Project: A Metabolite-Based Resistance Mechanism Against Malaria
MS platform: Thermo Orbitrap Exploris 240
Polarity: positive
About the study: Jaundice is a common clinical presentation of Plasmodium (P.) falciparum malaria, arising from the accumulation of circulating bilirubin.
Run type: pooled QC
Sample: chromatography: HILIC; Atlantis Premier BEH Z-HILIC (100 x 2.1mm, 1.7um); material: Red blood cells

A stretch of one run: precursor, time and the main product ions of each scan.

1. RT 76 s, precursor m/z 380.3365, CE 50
73.939, 786
77.151, 704
80.230, 755
159.826, 877
261.779, 999

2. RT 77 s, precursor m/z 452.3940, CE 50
75.676, 909
134.271, 884
174.468, 909
248.758, 999

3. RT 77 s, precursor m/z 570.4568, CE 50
89.060, 999
97.102, 475
337.811, 529
402.250, 610
486.674, 539

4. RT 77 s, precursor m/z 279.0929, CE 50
59.858, 642
124.498, 715
132.200, 615
279.093, 999

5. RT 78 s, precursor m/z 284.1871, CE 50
99.554, 967
124.910, 999
149.695, 862

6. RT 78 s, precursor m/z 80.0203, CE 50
62.010, 275
62.014, 888
63.022, 262
63.998, 767
64.997, 497
65.001, 693
80.020, 999

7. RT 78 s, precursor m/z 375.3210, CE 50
77.188, 809
79.203, 789
93.765, 764
98.448, 848
156.734, 834
217.398, 999
279.174, 837

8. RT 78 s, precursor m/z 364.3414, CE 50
98.972, 923
212.846, 999
242.848, 964
256.030, 901

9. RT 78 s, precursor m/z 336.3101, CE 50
72.656, 842
102.572, 886
122.917, 972
130.598, 910
141.263, 999
273.025, 923
295.629, 866

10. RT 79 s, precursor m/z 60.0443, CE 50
42.034, 11
43.018, 375
60.044, 999

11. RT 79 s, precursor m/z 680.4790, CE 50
77.370, 852
88.491, 769
89.106, 770
92.726, 742
180.576, 760
406.614, 999

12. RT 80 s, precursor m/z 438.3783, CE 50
89.059, 999
121.842, 573
207.016, 553
385.032, 573

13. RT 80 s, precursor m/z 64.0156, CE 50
60.764, 999

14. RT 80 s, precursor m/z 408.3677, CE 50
78.102, 999
89.060, 826
101.024, 815
121.065, 756

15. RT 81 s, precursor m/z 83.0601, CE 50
42.034, 999
83.060, 196

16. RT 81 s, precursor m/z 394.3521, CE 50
232.076, 944
249.869, 892
280.302, 999

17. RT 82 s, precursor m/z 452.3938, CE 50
55.769, 669
89.060, 999
155.071, 575
276.904, 554

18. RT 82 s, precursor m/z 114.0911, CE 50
44.049, 999
114.091, 415

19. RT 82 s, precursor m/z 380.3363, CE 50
85.602, 833
97.912, 999
101.656, 886
146.620, 936
198.149, 975
237.484, 914
294.886, 841

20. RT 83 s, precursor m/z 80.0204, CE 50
42.034, 354
62.010, 212
62.014, 678
63.994, 239
63.998, 844
64.997, 634
65.001, 538
80.020, 999

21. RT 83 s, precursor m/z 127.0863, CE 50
62.759, 437
77.725, 425
99.770, 406
127.086, 999

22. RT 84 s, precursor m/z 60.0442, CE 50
42.034, 12
43.018, 316
60.044, 999

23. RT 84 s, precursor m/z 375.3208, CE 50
50.435, 926
70.468, 815
233.023, 999

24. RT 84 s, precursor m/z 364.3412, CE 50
52.198, 961
61.119, 883
96.514, 999
98.071, 910
333.177, 880

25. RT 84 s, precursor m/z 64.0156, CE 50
41.275, 880
58.083, 999

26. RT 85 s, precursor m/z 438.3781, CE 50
50.688, 900
89.060, 999
113.400, 692
133.086, 795
183.390, 762

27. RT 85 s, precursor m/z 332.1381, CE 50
58.065, 375
91.054, 999
240.268, 241

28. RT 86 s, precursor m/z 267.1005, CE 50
68.483, 931
72.228, 831
118.188, 844
168.809, 796
193.015, 906
220.948, 999
233.625, 814

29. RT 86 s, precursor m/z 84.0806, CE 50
42.034, 999
84.080, 243

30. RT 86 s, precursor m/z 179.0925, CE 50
56.003, 834
60.198, 810
85.728, 698
93.852, 742
96.176, 999
137.353, 786
150.673, 739
157.073, 913

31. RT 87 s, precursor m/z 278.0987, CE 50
64.395, 773
71.377, 838
74.094, 773
115.646, 999
169.901, 819
194.787, 794

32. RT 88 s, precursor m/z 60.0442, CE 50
42.034, 12
43.018, 370
60.044, 999

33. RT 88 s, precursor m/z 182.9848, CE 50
43.148, 361
51.179, 354
56.942, 657
113.964, 999

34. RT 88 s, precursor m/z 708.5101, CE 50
111.076, 173
251.046, 272
327.077, 999
383.141, 846
404.211, 181
439.205, 726
495.266, 895
551.326, 479
607.389, 370

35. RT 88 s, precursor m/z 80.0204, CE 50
42.034, 325
62.010, 268
62.014, 697
63.998, 872
64.997, 471
65.001, 502
80.020, 999

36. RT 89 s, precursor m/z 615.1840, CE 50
75.924, 39
140.897, 42
481.125, 99
482.132, 136
495.147, 56
496.148, 438
497.157, 498
498.151, 88
556.169, 486
557.162, 58
615.183, 999

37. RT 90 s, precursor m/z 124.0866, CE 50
42.034, 362
115.860, 176
124.087, 999

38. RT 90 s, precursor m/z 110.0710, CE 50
42.034, 302
71.972, 161
110.071, 999

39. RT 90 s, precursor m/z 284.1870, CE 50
52.065, 999
133.086, 948
140.967, 895
153.795, 982
158.761, 752
228.424, 984

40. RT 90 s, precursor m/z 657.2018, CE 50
88.623, 802
91.431, 938
102.232, 782
202.311, 794
557.161, 999

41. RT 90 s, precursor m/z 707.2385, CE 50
81.522, 921
92.895, 963
160.322, 999
204.488, 859
223.443, 844

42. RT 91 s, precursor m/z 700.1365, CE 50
113.123, 670
316.955, 677
498.145, 999
610.143, 747

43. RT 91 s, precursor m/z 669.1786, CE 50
273.806, 186
498.147, 441
557.165, 608
581.544, 176
616.176, 999

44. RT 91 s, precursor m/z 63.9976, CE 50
46.320, 965
48.027, 999

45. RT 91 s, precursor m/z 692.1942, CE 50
212.118, 169
244.899, 170
287.237, 224
481.129, 202
495.148, 487
496.155, 609
555.164, 808
573.067, 188
614.177, 999
667.354, 199

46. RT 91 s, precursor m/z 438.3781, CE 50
50.706, 604
59.963, 527
64.152, 665
69.481, 519
89.060, 999
99.271, 457
232.608, 610

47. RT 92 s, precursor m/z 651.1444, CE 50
290.971, 157
373.308, 132
481.117, 206
482.116, 288
483.128, 384
496.141, 158
497.143, 351
498.150, 400
542.140, 336
556.164, 255
557.166, 513
592.127, 193
615.167, 999

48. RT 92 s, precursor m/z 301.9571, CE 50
50.397, 672
50.883, 699
51.320, 684
62.018, 999
62.973, 832
160.660, 777
264.257, 703

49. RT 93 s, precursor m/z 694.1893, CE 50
468.103, 27
482.120, 31
483.127, 78
497.142, 240
498.150, 432
557.163, 631
616.176, 999
657.201, 21

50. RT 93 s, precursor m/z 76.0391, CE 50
72.305, 227
76.039, 999

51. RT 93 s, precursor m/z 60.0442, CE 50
42.034, 12
43.018, 354
60.044, 999
